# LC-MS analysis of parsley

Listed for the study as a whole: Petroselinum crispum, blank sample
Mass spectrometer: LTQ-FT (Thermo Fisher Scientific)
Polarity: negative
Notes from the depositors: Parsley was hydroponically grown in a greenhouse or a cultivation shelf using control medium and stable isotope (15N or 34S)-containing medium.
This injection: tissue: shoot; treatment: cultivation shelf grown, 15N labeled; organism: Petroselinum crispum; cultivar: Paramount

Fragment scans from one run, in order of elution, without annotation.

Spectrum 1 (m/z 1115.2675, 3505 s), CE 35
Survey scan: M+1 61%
[1028.2732,100%] | [1027.2167,49%] | [1072.0559,24%] | [1029.8030,11%] | [1071.0325,6%] | [997.8810,4%]

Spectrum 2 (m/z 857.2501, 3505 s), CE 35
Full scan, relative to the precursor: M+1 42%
[813.2965,100%] | [814.3630,52%]

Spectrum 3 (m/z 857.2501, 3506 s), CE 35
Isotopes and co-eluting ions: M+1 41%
[813.4063,100%] | [812.5357,16%]

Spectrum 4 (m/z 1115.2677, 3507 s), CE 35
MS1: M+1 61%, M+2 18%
[1028.2288,100%] | [1071.8741,27%] | [1029.9565,19%] | [1027.1461,13%] | [1070.5944,7%] | [1030.6472,5%]

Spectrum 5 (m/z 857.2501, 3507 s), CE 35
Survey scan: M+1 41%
[814.2963,100%] | [813.3351,52%] | [832.6359,5%]

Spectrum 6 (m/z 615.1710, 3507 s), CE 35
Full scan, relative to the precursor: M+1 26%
[472.1760,100%] | [471.2313,34%] | [473.2578,30%] | [470.2654,24%] | [514.2543,16%] | [428.2299,11%] | [554.2759,11%] | [307.1538,8%] | [469.2266,8%] | [452.2016,7%]

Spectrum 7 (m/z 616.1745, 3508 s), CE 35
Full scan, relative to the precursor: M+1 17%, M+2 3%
[471.1401,100%] | [472.2586,25%] | [469.1865,19%] | [513.1600,16%] | [427.2831,15%] | [307.1981,8%] | [553.2485,5%] | [451.1386,5%] | [349.0892,5%] | [514.3129,4%]

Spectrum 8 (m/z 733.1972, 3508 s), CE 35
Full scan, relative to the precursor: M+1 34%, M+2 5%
[689.2360,100%] | [715.0528,24%] | [545.1149,18%] | [403.2625,16%] | [700.2769,15%] | [647.2416,15%] | [697.4310,11%] | [686.8182,10%] | [603.7233,9%] | [717.2726,9%]

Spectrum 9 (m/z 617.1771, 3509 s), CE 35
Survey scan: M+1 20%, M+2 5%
[472.2106,100%] | [471.3188,36%] | [470.2704,27%] | [473.2151,23%] | [514.1973,13%] | [428.3230,11%] | [554.2028,7%] | [427.2104,6%] | [308.1860,5%] | [469.1791,5%]

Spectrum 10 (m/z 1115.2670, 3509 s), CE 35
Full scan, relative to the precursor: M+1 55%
[1028.1815,100%] | [1072.0868,30%] | [986.6301,5%] | [1097.9915,5%]

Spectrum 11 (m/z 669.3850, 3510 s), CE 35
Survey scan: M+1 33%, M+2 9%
[507.3549,100%] | [461.4941,14%] | [609.1277,5%]

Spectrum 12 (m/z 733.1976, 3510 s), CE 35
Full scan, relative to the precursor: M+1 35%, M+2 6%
[689.3116,100%] | [715.3568,20%] | [564.3033,16%] | [609.1608,16%] | [565.2215,15%] | [563.2159,14%] | [673.4368,13%] | [426.9268,12%] | [647.3815,12%] | [687.2065,10%]

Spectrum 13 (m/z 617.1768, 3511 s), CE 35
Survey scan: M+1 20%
[472.2109,100%] | [471.3358,48%] | [473.2477,22%] | [470.2422,20%] | [428.2369,15%] | [514.2090,15%] | [469.4037,10%] | [554.2227,9%] | [307.1478,7%] | [308.1450,7%]

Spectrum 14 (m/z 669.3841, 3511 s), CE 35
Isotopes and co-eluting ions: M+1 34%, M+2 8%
[507.3793,100%] | [461.4547,13%] | [609.1683,5%] | [567.1390,4%]

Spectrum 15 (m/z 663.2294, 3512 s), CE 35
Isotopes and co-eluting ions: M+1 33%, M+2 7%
[631.1997,100%] | [587.3027,44%] | [619.3589,17%] | [539.2404,7%]

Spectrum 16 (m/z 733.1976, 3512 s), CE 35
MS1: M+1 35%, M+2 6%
[690.4244,100%] | [716.4832,47%] | [688.0734,37%] | [689.7472,34%] | [435.4022,20%] | [725.4039,16%] | [563.4908,12%] | [715.2410,12%] | [546.4697,12%] | [648.3539,11%]

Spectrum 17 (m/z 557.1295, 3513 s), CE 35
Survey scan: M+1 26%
[514.2010,100%] | [513.2957,17%] | [393.2262,5%]

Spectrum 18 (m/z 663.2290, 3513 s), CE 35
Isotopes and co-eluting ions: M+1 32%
[631.2396,100%] | [587.3930,46%] | [619.3707,16%] | [569.2660,4%]

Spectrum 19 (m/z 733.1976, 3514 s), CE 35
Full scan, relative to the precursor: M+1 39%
[689.3539,100%] | [714.9720,31%] | [647.1502,31%] | [705.5304,15%] | [701.3493,14%] | [563.2230,13%] | [688.5748,13%] | [526.1385,13%] | [686.7650,9%] | [605.0667,8%]

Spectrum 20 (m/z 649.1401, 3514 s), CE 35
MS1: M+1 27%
[606.1926,100%] | [618.5856,46%] | [632.4214,37%] | [631.5616,34%] | [507.4427,27%] | [576.3367,19%] | [617.6021,18%] | [305.9167,12%] | [500.1539,12%] | [616.9512,11%]

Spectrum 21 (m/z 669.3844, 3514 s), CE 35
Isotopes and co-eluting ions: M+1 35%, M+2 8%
[507.4750,100%] | [609.1599,15%] | [461.5487,12%] | [567.2279,11%] | [525.2119,10%] | [506.7220,10%] | [651.4029,4%]

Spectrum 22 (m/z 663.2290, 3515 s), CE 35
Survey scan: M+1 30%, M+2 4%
[631.2589,100%] | [587.3829,44%] | [619.3808,19%] | [630.5666,8%] | [645.1732,6%]

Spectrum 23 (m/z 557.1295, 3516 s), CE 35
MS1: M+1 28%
[514.1656,100%] | [513.5261,15%] | [394.2907,5%] | [393.2615,4%]

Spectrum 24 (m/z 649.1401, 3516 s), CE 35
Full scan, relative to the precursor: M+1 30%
[606.3127,100%] | [632.2296,76%] | [575.4951,67%] | [617.3540,61%] | [589.3865,38%] | [603.7741,29%] | [618.3679,23%] | [614.4882,22%] | [605.5209,22%] | [607.4618,21%]

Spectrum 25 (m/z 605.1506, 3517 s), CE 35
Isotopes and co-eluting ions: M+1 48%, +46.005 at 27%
[269.0494,100%] | [563.3038,60%] | [473.2710,34%] | [545.2198,26%] | [443.2192,5%] | [311.1954,4%]

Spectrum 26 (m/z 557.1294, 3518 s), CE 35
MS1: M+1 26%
[514.0604,100%] | [393.2161,4%]

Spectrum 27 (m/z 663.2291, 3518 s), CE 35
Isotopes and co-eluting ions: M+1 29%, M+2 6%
[632.2523,100%] | [588.3698,43%] | [631.2405,21%] | [587.3465,12%] | [620.1097,7%] | [520.2138,6%]

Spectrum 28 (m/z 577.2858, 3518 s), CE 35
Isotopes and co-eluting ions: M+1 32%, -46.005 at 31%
[531.4849,100%] | [269.0356,71%] | [533.3743,26%] | [559.4601,24%] | [541.5150,17%] | [549.3110,16%] | [192.9474,15%] | [517.4240,13%] | [491.2358,12%] | [542.7208,8%]

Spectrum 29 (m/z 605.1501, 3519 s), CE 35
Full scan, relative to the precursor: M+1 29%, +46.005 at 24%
[269.0488,100%] | [563.3156,64%] | [545.3253,40%] | [473.2156,29%] | [311.0878,7%]

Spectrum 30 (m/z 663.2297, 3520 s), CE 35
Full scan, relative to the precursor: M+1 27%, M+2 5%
[632.3595,100%] | [631.4119,42%] | [588.4433,36%] | [587.5452,21%] | [620.3947,13%] | [519.9913,4%]

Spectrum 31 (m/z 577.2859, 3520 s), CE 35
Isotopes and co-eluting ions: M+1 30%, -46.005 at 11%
[533.3232,100%] | [531.3199,75%] | [269.2240,60%] | [559.3917,27%] | [499.3744,26%] | [558.5120,24%] | [461.3316,23%] | [459.1096,23%] | [337.1246,20%] | [541.1644,18%]

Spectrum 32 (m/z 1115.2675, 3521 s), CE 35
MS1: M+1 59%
[1027.1587,100%] | [1071.0240,25%] | [1026.5039,9%] | [388.0460,7%] | [863.3544,6%] | [951.2085,4%] | [1027.7655,4%]

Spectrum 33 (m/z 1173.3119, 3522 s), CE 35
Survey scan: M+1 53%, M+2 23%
[1129.3434,100%]

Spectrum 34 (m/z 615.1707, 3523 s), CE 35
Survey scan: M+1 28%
[471.1927,100%] | [469.2144,17%] | [427.2787,15%] | [513.2518,15%] | [553.2020,9%] | [307.1188,8%] | [451.1424,6%] | [349.2365,5%] | [325.2341,5%]

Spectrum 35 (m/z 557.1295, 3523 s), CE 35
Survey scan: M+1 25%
[513.1753,100%]

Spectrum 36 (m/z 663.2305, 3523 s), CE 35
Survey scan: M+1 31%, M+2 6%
[632.3057,100%] | [631.3870,50%] | [588.4236,45%] | [587.3132,14%]

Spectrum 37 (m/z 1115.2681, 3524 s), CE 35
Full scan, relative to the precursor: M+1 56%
[1027.3389,100%] | [1026.7354,34%] | [1071.0519,28%] | [1029.0767,10%] | [889.5525,7%] | [1047.2039,6%] | [1071.7168,4%]

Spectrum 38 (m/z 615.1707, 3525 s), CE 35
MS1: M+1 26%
[471.1968,100%] | [469.2533,17%] | [513.2539,17%] | [427.2110,17%] | [307.1472,8%] | [553.2913,6%] | [451.2596,6%] | [325.2230,5%] | [349.2522,4%]

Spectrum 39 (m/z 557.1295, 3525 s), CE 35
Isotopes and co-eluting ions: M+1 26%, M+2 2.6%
[513.1570,100%] | [349.0904,4%]

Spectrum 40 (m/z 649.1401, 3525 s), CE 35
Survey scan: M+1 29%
[605.2565,100%] | [617.3940,22%] | [631.4190,20%] | [604.0176,15%] | [573.5837,13%] | [473.2701,11%] | [616.7247,8%] | [587.3254,8%] | [515.3768,8%] | [599.3264,7%]

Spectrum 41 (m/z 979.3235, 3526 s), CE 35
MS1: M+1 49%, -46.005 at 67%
[947.3582,100%] | [935.1839,96%] | [960.7974,74%] | [957.5489,71%] | [563.2845,65%] | [671.4658,60%] | [812.3751,58%] | [948.1938,44%] | [425.2762,32%] | [893.3242,32%]

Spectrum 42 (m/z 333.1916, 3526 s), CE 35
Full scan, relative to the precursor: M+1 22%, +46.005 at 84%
[315.3249,100%] | [289.0479,26%] | [287.0486,16%] | [295.3253,10%] | [273.1615,9%] | [255.2709,8%] | [270.8024,8%] | [261.2838,7%] | [245.2087,6%] | [150.9887,6%]

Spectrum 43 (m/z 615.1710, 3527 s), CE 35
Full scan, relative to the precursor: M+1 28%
[471.1888,100%] | [469.2792,22%] | [427.3056,17%] | [513.2492,15%] | [307.2026,10%] | [553.2718,9%] | [325.1532,7%] | [349.1229,5%] | [451.1707,5%]

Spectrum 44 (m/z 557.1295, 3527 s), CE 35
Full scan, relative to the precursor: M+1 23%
[513.1882,100%]

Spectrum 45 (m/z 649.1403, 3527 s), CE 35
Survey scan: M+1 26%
[605.3765,100%] | [617.6307,11%] | [617.0131,11%] | [417.0202,10%] | [631.2120,10%] | [573.3875,6%] | [516.4828,6%] | [587.5063,6%] | [553.4055,5%] | [531.4343,5%]

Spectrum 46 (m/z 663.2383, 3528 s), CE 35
[631.2513,100%] | [587.3487,41%] | [619.3783,12%] | [630.4786,11%] | [586.4284,5%]

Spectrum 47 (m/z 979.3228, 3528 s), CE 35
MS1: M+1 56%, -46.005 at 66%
[957.0374,100%] | [935.7159,50%] | [935.0883,41%] | [721.0864,36%] | [755.3948,34%] | [917.2270,31%] | [966.2544,28%] | [947.4426,27%] | [689.5351,26%] | [573.4087,25%]

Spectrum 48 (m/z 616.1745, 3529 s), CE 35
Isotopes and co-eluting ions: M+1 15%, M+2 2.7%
[471.1984,100%] | [469.2065,21%] | [472.3367,21%] | [427.2121,17%] | [513.2502,15%] | [307.1304,12%] | [470.5600,11%] | [451.0930,8%] | [553.1974,8%] | [325.1768,5%]

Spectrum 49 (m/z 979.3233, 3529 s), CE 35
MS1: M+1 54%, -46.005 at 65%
[935.0285,100%] | [947.3415,85%] | [545.2648,64%] | [608.4056,33%] | [961.3860,23%] | [935.6804,19%] | [801.3825,19%] | [594.2863,18%] | [833.8453,17%] | [855.0867,16%]

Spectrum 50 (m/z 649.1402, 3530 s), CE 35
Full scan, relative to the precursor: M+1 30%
[605.3953,100%] | [617.4322,41%] | [631.3943,34%] | [546.1886,24%] | [616.3130,14%] | [587.1887,12%] | [625.0916,11%] | [604.5038,11%] | [524.2103,9%] | [572.7255,8%]

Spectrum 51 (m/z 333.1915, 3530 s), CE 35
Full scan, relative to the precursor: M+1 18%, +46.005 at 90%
[315.3450,100%] | [273.2349,15%] | [297.0844,12%] | [289.2919,9%] | [233.1680,8%] | [219.1982,6%] | [236.9804,5%] | [317.2397,4%]

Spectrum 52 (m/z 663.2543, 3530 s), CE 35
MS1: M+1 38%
[631.2147,100%] | [587.3489,39%] | [619.3235,7%]

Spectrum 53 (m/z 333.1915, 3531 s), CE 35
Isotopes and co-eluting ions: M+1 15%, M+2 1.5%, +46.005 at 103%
[271.2135,100%] | [287.1555,71%] | [289.1256,51%] | [297.3527,51%] | [273.2049,38%] | [245.2546,33%] | [310.9667,17%] | [230.8814,15%] | [257.2045,15%] | [220.9051,15%]

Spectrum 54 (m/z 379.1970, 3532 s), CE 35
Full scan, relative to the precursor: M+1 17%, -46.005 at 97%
[335.3614,100%] | [333.2908,88%] | [307.2190,47%] | [332.3997,47%] | [296.0037,42%] | [217.0813,42%] | [291.1512,33%] | [292.9763,28%] | [364.4143,28%] | [343.4048,26%]

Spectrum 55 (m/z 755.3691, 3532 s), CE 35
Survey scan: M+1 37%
[711.5503,100%]

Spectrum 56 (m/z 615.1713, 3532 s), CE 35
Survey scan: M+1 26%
[471.2198,100%] | [472.2065,31%] | [469.2174,25%] | [513.2174,20%] | [427.2440,15%] | [470.4146,13%] | [307.1501,11%] | [514.2793,7%] | [553.2668,7%] | [325.2128,6%]

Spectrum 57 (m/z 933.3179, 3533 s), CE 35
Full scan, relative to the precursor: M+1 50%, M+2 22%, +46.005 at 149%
[757.3286,100%] | [799.2400,62%] | [889.4045,8%] | [415.1767,8%] | [739.3032,6%] | [623.3317,5%] | [397.2334,5%] | [771.3648,4%] | [355.1290,4%]

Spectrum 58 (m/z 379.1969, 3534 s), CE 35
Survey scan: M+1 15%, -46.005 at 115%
[361.2348,100%] | [341.2310,58%] | [335.1374,52%] | [359.1529,30%] | [360.4069,27%] | [308.3784,26%] | [364.1924,24%] | [323.3151,24%] | [333.1843,24%] | [291.0652,23%]

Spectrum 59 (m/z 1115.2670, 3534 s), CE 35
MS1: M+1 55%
[1027.1859,100%] | [1070.9744,22%] | [985.3748,4%]

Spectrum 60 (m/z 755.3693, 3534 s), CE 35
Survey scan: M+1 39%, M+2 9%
[711.5932,100%]

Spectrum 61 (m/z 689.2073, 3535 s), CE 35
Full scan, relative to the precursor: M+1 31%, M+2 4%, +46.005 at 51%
[647.2382,100%] | [587.3245,74%] | [545.2637,15%] | [629.2476,14%]

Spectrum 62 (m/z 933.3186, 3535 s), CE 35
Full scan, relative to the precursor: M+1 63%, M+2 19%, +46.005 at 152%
[757.3386,100%] | [799.2509,59%] | [415.2809,9%] | [889.4120,8%] | [739.3339,7%] | [809.3619,5%] | [623.3655,5%] | [771.3839,5%] | [397.1148,4%]

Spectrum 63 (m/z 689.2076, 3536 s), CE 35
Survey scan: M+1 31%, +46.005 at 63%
[647.2546,100%] | [587.3453,67%] | [629.3344,13%] | [545.3487,13%]

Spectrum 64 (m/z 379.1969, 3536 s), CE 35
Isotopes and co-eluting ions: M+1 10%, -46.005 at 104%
[361.2017,100%] | [307.0848,50%] | [335.1810,50%] | [299.0851,44%] | [359.1260,44%] | [343.2060,40%] | [341.2164,38%] | [349.3105,37%] | [333.2243,36%] | [347.3934,26%]

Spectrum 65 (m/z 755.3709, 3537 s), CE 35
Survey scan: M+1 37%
[711.4664,100%]

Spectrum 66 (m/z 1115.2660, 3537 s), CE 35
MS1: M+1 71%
[1028.0955,100%] | [1072.0203,27%] | [1071.1517,9%]

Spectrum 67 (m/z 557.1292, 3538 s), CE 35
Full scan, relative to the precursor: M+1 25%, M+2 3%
[514.3238,100%] | [513.4413,38%] | [535.7754,6%]

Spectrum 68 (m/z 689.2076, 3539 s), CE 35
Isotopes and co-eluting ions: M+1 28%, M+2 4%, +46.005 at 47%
[647.2440,100%] | [587.3122,75%] | [545.2844,14%] | [629.3745,13%]

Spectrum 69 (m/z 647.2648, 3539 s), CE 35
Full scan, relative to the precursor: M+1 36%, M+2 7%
[615.2703,100%] | [614.2394,33%] | [571.3802,32%] | [523.1874,23%] | [529.3337,13%] | [447.2967,11%] | [570.3608,9%] | [405.3210,8%] | [491.3456,7%] | [451.3475,6%]

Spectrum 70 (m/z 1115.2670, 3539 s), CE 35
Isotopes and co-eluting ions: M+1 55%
[1028.1812,100%] | [1027.0951,43%] | [1072.0835,26%] | [1070.9398,18%]

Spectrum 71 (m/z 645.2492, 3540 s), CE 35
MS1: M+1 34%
[613.2195,100%] | [569.3964,43%]

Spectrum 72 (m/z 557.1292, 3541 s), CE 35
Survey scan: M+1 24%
[514.2214,100%] | [513.3102,23%] | [535.6330,4%]

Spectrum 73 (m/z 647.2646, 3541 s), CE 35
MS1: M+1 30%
[615.2910,100%] | [614.3333,36%] | [571.3458,34%] | [523.2579,23%] | [570.4973,14%] | [529.3304,11%] | [491.2740,11%] | [405.2649,11%] | [447.2244,11%] | [574.3134,6%]

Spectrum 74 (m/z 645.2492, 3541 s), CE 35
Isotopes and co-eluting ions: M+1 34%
[613.3139,100%] | [569.4457,40%] | [612.5689,15%] | [568.4913,4%]

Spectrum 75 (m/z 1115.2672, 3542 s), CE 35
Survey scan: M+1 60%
[1028.2153,100%] | [1027.2698,80%] | [1071.1649,39%] | [1072.1448,28%]

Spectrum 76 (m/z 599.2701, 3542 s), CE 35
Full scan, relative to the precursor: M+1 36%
[563.3380,100%] | [513.1732,89%] | [577.9185,56%] | [555.2910,44%] | [581.3022,43%] | [488.2511,35%] | [539.4479,24%] | [273.0091,19%] | [541.6307,16%] | [457.4636,12%]

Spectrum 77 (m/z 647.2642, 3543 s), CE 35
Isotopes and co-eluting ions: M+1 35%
[615.2958,100%] | [571.3955,36%] | [614.3146,33%] | [523.2524,24%] | [529.4180,13%] | [491.2537,12%] | [447.2725,12%] | [570.3474,11%] | [405.2636,9%] | [451.2094,6%]

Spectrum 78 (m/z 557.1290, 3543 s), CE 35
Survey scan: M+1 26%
[514.2269,100%] | [513.3769,28%]

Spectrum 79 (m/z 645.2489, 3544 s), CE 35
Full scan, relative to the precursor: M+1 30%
[613.2180,100%] | [569.3809,36%]

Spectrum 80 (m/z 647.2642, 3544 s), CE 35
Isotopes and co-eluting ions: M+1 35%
[615.2955,100%] | [616.3176,71%] | [571.3145,29%] | [523.2487,28%] | [572.3719,26%] | [524.2569,17%] | [529.3876,15%] | [447.2971,11%] | [405.2521,10%] | [530.4614,9%]

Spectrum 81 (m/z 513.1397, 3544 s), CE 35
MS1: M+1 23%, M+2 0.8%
[350.1515,100%] | [349.0988,64%] | [368.1274,58%] | [163.0136,50%] | [470.3541,39%] | [367.1038,31%] | [164.0598,29%] | [469.1953,6%] | [491.8544,6%]

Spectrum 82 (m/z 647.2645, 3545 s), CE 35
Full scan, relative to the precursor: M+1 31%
[615.2958,100%] | [616.2866,79%] | [571.3267,32%] | [572.2744,31%] | [523.2941,27%] | [524.2347,19%] | [447.2484,13%] | [405.2639,11%] | [530.4258,11%] | [529.3202,10%]

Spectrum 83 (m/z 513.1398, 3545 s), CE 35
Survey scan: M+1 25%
[350.1975,100%] | [349.1251,63%] | [162.9309,61%] | [368.2037,52%] | [367.1831,36%] | [470.3403,30%] | [164.0671,22%] | [469.6863,9%]

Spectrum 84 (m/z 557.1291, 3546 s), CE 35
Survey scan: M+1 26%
[515.1950,100%] | [514.2812,16%] | [541.3819,9%] | [513.1955,8%] | [526.0373,7%] | [499.4514,6%] | [523.0788,5%] | [517.6957,5%] | [415.4714,4%]

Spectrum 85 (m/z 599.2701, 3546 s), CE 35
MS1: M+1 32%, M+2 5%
[513.2572,100%] | [581.1197,44%] | [555.2249,31%] | [527.7377,15%] | [423.3737,13%] | [453.1033,13%] | [272.7811,12%] | [562.2309,11%] | [563.5954,8%] | [511.3557,6%]

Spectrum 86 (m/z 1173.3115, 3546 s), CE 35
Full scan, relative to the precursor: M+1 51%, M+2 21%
[1129.3019,100%]

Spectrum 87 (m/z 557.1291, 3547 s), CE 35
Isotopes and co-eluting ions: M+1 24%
[513.1703,100%]

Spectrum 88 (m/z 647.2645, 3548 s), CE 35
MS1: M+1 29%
[615.3275,100%] | [616.2957,59%] | [571.3297,33%] | [523.2593,27%] | [572.3226,17%] | [529.2892,15%] | [524.2735,14%] | [447.2964,12%] | [491.2529,9%] | [405.3147,9%]

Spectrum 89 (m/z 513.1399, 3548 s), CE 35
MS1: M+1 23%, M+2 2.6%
[350.1516,100%] | [349.1755,77%] | [162.9690,57%] | [368.2040,52%] | [367.1625,48%] | [470.3096,39%] | [163.9983,30%] | [469.2908,9%]

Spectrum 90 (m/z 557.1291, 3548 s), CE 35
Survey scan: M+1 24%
[515.1962,100%] | [517.5954,20%] | [541.4147,15%] | [513.2916,9%] | [499.2012,7%] | [415.4459,7%] | [221.0322,5%]

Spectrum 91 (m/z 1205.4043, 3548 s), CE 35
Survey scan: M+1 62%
[1186.3453,100%] | [813.8733,64%] | [1160.6248,55%] | [1141.4756,52%] | [1172.5463,36%] | [655.2798,31%] | [1029.0791,13%] | [1114.4230,8%]

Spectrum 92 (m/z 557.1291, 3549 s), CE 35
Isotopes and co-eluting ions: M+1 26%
[513.2636,100%]

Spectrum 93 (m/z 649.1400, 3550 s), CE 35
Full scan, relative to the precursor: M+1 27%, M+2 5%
[616.2733,100%] | [572.4012,28%] | [524.2881,25%] | [617.3310,20%] | [530.4513,12%] | [448.3322,8%] | [406.3598,8%] | [573.3698,8%] | [492.3594,8%] | [523.2587,6%]

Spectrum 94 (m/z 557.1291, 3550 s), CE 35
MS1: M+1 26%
[515.2969,100%] | [415.3723,27%] | [499.4545,9%] | [514.3007,8%] | [537.6276,8%] | [540.5034,6%] | [517.3723,6%] | [513.3040,6%] | [349.2319,6%] | [541.5010,4%]

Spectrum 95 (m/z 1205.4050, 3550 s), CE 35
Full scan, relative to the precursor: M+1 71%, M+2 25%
[735.5515,100%] | [1103.2314,99%] | [1161.2190,86%] | [1187.1859,79%] | [999.5516,75%] | [587.3677,68%] | [935.3461,65%] | [1059.4254,62%] | [876.8777,62%] | [1184.4626,49%]

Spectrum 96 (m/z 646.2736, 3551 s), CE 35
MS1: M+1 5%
[613.2720,100%] | [614.2869,98%] | [570.4269,37%] | [569.3594,33%] | [522.2938,11%] | [528.4078,9%] | [490.2116,5%] | [446.2295,5%] | [523.2749,5%] | [404.2820,5%]

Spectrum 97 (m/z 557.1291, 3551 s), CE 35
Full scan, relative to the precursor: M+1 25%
[513.1638,100%]

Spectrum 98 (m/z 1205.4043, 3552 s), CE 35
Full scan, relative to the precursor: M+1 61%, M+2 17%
[1187.8799,100%] | [1185.9728,70%] | [933.3523,54%] | [1187.2605,33%] | [1161.5845,24%] | [1173.1417,22%] | [1119.4240,17%] | [814.4624,16%] | [1075.7893,14%] | [743.1958,8%]

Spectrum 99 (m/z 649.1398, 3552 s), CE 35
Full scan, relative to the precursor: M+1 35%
[616.3659,100%] | [572.2475,35%] | [524.2739,24%] | [617.3333,23%] | [530.3173,12%] | [615.7333,12%] | [448.3214,8%] | [492.1902,8%] | [406.2636,7%] | [573.3474,7%]

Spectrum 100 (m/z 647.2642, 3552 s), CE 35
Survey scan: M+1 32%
[617.3294,100%] | [616.3194,47%] | [573.3161,32%] | [525.2754,20%] | [524.3394,17%] | [572.3024,14%] | [531.3007,13%] | [493.2937,8%] | [449.2451,7%] | [492.2664,7%]
